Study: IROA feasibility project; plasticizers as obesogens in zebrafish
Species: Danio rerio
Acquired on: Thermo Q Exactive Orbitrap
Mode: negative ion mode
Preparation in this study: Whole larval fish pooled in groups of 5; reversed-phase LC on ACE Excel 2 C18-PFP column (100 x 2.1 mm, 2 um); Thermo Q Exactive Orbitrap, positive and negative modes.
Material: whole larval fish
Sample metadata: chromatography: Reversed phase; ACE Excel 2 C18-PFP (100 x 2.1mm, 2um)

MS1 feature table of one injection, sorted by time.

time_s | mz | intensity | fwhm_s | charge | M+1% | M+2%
37 | 140.868 | 4.7e4 | 3 | - | - | -
37 | 352.931 | 3.8e4 | 4 | - | - | -
37 | 176.825 | 3.3e4 | 1 | - | - | -
37 | 368.871 | 2.8e4 | 2 | - | - | -
37 | 134.865 | 1.5e5 | 2 | - | - | -
37 | 372.902 | 1.3e5 | 3 | - | - | -
37 | 216.809 | 1.2e5 | 1 | - | - | -
37 | 354.908 | 7.4e4 | 4 | - | - | -
37 | 370.885 | 6.9e4 | 2 | - | - | -
37 | 217.809 | 6.0e4 | 1 | - | - | -
37 | 214.810 | 5.2e4 | 1 | - | - | -
37 | 219.808 | 5.2e4 | 1 | - | - | -
37 | 215.811 | 5.0e4 | 1 | - | - | -
37 | 268.940 | 3.7e4 | 2 | - | - | -
37 | 357.926 | 2.8e4 | 3 | - | - | -
37 | 227.840 | 2.8e4 | 1 | - | - | -
37 | 232.903 | 2.4e4 | 2 | - | - | -
37 | 118.987 | 2.2e4 | 2 | - | - | -
37 | 284.919 | 1.3e5 | 1 | - | - | -
37 | 184.849 | 1.1e5 | 1 | - | - | -
37 | 89.075 | 1.0e5 | 1 | - | - | -
37 | 222.935 | 1.0e5 | 1 | - | - | -
37 | 154.974 | 9.6e4 | 2 | - | - | -
37 | 182.848 | 9.6e4 | 1 | - | - | -
37 | 186.846 | 7.2e4 | 1 | - | - | -
37 | 228.838 | 6.5e4 | 1 | - | - | -
37 | 328.907 | 5.6e4 | 1 | - | - | -
37 | 180.849 | 5.4e4 | 1 | - | - | -
37 | 183.850 | 5.1e4 | 1 | - | - | -
37 | 181.850 | 4.3e4 | 1 | - | - | -
37 | 194.878 | 4.2e4 | 2 | - | - | -
37 | 330.924 | 4.0e4 | 1 | - | - | -
37 | 232.915 | 3.8e4 | 1 | - | - | -
37 | 124.984 | 3.0e4 | 2 | - | - | -
37 | 264.895 | 2.6e4 | 1 | - | - | -
37 | 186.965 | 2.5e4 | 2 | - | - | -
37 | 354.874 | 2.2e4 | 3 | - | - | -
37 | 152.958 | 2.1e4 | 3 | - | - | -
37 | 259.078 | 2.0e4 | 1 | - | - | -
38 | 440.889 | 1.2e5 | 1 | - | - | -
38 | 123.902 | 1.1e5 | 2 | - | - | -
38 | 286.934 | 6.1e4 | 2 | - | - | -
38 | 100.985 | 6.0e4 | 4 | - | - | -
38 | 352.906 | 5.0e4 | 1 | - | - | -
38 | 266.910 | 4.3e4 | 1 | - | - | -
38 | 132.995 | 3.5e4 | 1 | - | - | -
38 | 352.874 | 3.3e4 | 1 | - | - | -
38 | 574.844 | 2.5e4 | 1 | - | - | -
38 | 238.912 | 2.1e4 | 1 | - | - | -
38 | 300.901 | 2.0e4 | 1 | - | - | -
38 | 376.902 | 1.4e5 | 1 | - | - | -
38 | 292.937 | 9.6e4 | 1 | - | - | -
38 | 430.928 | 9.0e4 | 1 | - | - | -
38 | 444.889 | 9.0e4 | 1 | - | - | -
38 | 360.925 | 8.4e4 | 1 | - | - | -
38 | 125.900 | 7.4e4 | 1 | - | - | -
38 | 145.098 | 7.2e4 | 2 | - | - | -
38 | 138.965 | 6.6e4 | 5 | - | - | -
38 | 498.915 | 6.3e4 | 1 | - | - | -
38 | 236.916 | 4.5e4 | 1 | - | - | -
38 | 148.944 | 3.0e4 | 1 | - | - | -
38 | 199.070 | 2.5e4 | 2 | - | - | -
38 | 238.931 | 1.5e5 | 4 | - | - | -
38 | 582.885 | 1.0e5 | 1 | - | - | -
38 | 202.970 | 9.5e4 | 5 | - | - | -
38 | 580.868 | 8.1e4 | 2 | - | - | -
38 | 374.910 | 7.3e4 | 1 | - | - | -
38 | 184.970 | 7.0e4 | 4 | - | - | -
38 | 281.074 | 6.5e4 | 2 | - | - | -
38 | 718.856 | 5.8e4 | 1 | - | - | -
38 | 512.879 | 5.8e4 | 1 | - | - | -
38 | 402.886 | 4.8e4 | 1 | - | - | -
38 | 336.941 | 4.1e4 | 1 | - | - | -
38 | 566.900 | 4.0e4 | 1 | - | - | -
38 | 404.883 | 3.7e4 | 1 | - | - | -
38 | 406.880 | 3.0e4 | 1 | - | - | -
38 | 634.889 | 2.8e4 | 1 | - | - | -
38 | 258.916 | 2.0e4 | 1 | - | - | -
38 | 650.876 | 1.1e5 | 1 | - | - | -
38 | 446.875 | 8.9e4 | 3 | - | - | -
38 | 340.936 | 8.7e4 | 4 | - | - | -
38 | 417.048 | 7.3e4 | 2 | - | - | -
38 | 304.903 | 6.2e4 | 3 | - | - | -
38 | 394.892 | 5.6e4 | 3 | - | - | -
38 | 254.926 | 5.2e4 | 1 | - | - | -
38 | 760.849 | 4.2e4 | 3 | - | - | -
38 | 451.912 | 3.8e4 | 2 | - | - | -
38 | 666.846 | 3.2e4 | 1 | - | - | -
38 | 322.914 | 3.1e4 | 1 | - | - | -
38 | 326.904 | 3.0e4 | 2 | - | - | -
38 | 598.856 | 2.9e4 | 1 | - | - | -
38 | 528.853 | 2.0e4 | 3 | - | - | -
38 | 448.892 | 1.6e5 | 3 | 1 | 7 | -
38 | 654.866 | 1.4e5 | 2 | 1 | 22 | -
38 | 516.877 | 1.2e5 | 2 | 1 | 18 | -
38 | 584.867 | 1.2e5 | 2 | 1 | 26 | -
38 | 722.859 | 9.7e4 | 2 | 1 | 38 | -
38 | 652.852 | 7.5e4 | 2 | - | - | -
38 | 92.007 | 6.9e4 | 62 | - | - | -
38 | 720.844 | 6.6e4 | 1 | - | - | -
38 | 442.895 | 6.5e4 | 3 | - | - | -
38 | 490.865 | 6.0e4 | 3 | - | - | -
38 | 485.036 | 4.9e4 | 2 | - | - | -
38 | 553.021 | 4.6e4 | 2 | - | - | -
38 | 621.008 | 3.8e4 | 2 | - | - | -
38 | 445.869 | 3.3e4 | 1 | - | - | -
38 | 206.952 | 3.1e4 | 3 | - | - | -
38 | 474.896 | 3.0e4 | 1 | - | - | -
38 | 512.845 | 2.9e4 | 1 | - | - | -
38 | 695.852 | 2.5e4 | 1 | - | - | -
38 | 799.836 | 2.2e4 | 1 | - | - | -
39 | 116.934 | 9.9e4 | 2 | - | - | -
39 | 155.991 | 7.5e4 | 3 | - | - | -
39 | 349.061 | 7.5e4 | 2 | - | - | -
39 | 928.839 | 5.7e4 | 1 | - | - | -
39 | 736.808 | 5.1e4 | 2 | - | - | -
39 | 732.861 | 5.1e4 | 2 | - | - | -
39 | 858.834 | 4.9e4 | 1 | - | - | -
39 | 510.881 | 4.4e4 | 2 | - | - | -
39 | 690.883 | 3.6e4 | 1 | - | - | -
39 | 758.869 | 3.6e4 | 1 | - | - | -
39 | 926.812 | 3.0e4 | 2 | - | - | -
39 | 368.961 | 2.3e4 | 2 | - | - | -
39 | 289.951 | 2.0e4 | 3 | - | - | -
39 | 267.968 | 1.9e4 | 3 | - | - | -
39 | 860.844 | 1.0e5 | 2 | - | - | -
39 | 378.888 | 8.8e4 | 3 | - | - | -
39 | 782.835 | 8.0e4 | 1 | - | - | -
39 | 790.843 | 7.3e4 | 2 | 1 | 32 | -
39 | 140.980 | 6.3e4 | 3 | - | - | -
39 | 514.860 | 6.3e4 | 2 | - | - | -
39 | 842.834 | 6.1e4 | 1 | - | - | -
39 | 942.792 | 4.1e4 | 2 | - | - | -
39 | 624.826 | 3.3e4 | 2 | - | - | -
39 | 798.818 | 3.2e4 | 1 | - | - | -
39 | 696.845 | 3.0e4 | 1 | - | - | -
39 | 636.986 | 2.7e4 | 2 | - | - | -
39 | 250.942 | 2.4e4 | 3 | - | - | -
39 | 856.820 | 2.3e4 | 1 | - | - | -
39 | 876.826 | 1.3e5 | 2 | 1 | 24 | -
39 | 398.894 | 1.1e5 | 2 | - | - | -
39 | 738.833 | 9.5e4 | 2 | 1 | 45 | -
39 | 766.855 | 9.4e4 | 1 | - | - | -
39 | 396.876 | 8.5e4 | 2 | - | - | -
39 | 806.817 | 8.3e4 | 1 | 1 | 35 | -
39 | 892.791 | 6.0e4 | 2 | - | - | -
39 | 356.907 | 5.9e4 | 4 | - | - | -
39 | 698.865 | 5.6e4 | 2 | - | - | -
39 | 800.846 | 5.6e4 | 1 | - | - | -
39 | 558.880 | 5.5e4 | 2 | - | - | -
39 | 850.812 | 5.2e4 | 1 | - | - | -
39 | 874.807 | 5.1e4 | 2 | - | - | -
39 | 714.838 | 4.8e4 | 2 | - | - | -
39 | 890.780 | 4.3e4 | 1 | - | - | -
39 | 902.829 | 4.2e4 | 1 | - | - | -
39 | 506.839 | 4.1e4 | 2 | - | - | -
39 | 706.854 | 3.7e4 | 1 | - | - | -
39 | 598.823 | 3.5e4 | 1 | - | - | -
39 | 772.800 | 3.1e4 | 2 | - | - | -
39 | 697.858 | 3.0e4 | 1 | - | - | -
39 | 574.856 | 2.8e4 | 2 | - | - | -
39 | 910.818 | 2.7e4 | 1 | - | - | -
39 | 225.966 | 2.4e4 | 1 | - | - | -
39 | 809.339 | 2.2e4 | 1 | - | - | -
39 | 500.843 | 2.2e4 | 1 | - | - | -
39 | 688.828 | 1.6e5 | 2 | - | - | -
39 | 756.822 | 1.5e5 | 2 | - | - | -
39 | 534.868 | 1.5e5 | 2 | - | - | -
39 | 602.856 | 1.3e5 | 2 | 1 | 8 | -
39 | 670.844 | 1.3e5 | 2 | 1 | 29 | -
39 | 824.810 | 1.2e5 | 1 | - | - | -
39 | 350.899 | 1.0e5 | 2 | - | - | -
39 | 315.935 | 8.8e4 | 3 | - | - | -
39 | 774.843 | 8.5e4 | 1 | - | - | -
39 | 464.865 | 7.8e4 | 2 | - | - | -
39 | 462.879 | 7.3e4 | 3 | - | - | -
39 | 532.855 | 6.7e4 | 2 | - | - | -
39 | 668.826 | 5.9e4 | 2 | - | - | -
39 | 280.908 | 4.8e4 | 3 | - | - | -
39 | 550.842 | 4.8e4 | 2 | - | - | -
39 | 462.849 | 4.5e4 | 2 | - | - | -
39 | 486.868 | 4.3e4 | 2 | - | - | -
39 | 788.829 | 4.2e4 | 1 | - | - | -
39 | 960.785 | 4.1e4 | 1 | - | - | -
39 | 754.803 | 4.1e4 | 1 | - | - | -
39 | 704.806 | 4.0e4 | 1 | - | - | -
39 | 822.792 | 3.9e4 | 2 | - | - | -
39 | 328.890 | 3.8e4 | 2 | - | - | -
39 | 692.842 | 3.8e4 | 1 | - | - | -
39 | 628.861 | 3.7e4 | 2 | - | - | -
39 | 278.892 | 3.6e4 | 2 | - | - | -
39 | 773.830 | 3.5e4 | 1 | - | - | -
39 | 97.011 | 3.5e4 | 2 | - | - | -
39 | 300.974 | 3.4e4 | 2 | - | - | -
39 | 646.858 | 3.1e4 | 2 | - | - | -
39 | 690.830 | 2.9e4 | 1 | - | - | -
39 | 596.839 | 2.9e4 | 2 | - | - | -
39 | 820.782 | 2.9e4 | 1 | - | - | -
39 | 940.777 | 2.6e4 | 1 | - | - | -
39 | 718.830 | 2.5e4 | 1 | - | - | -
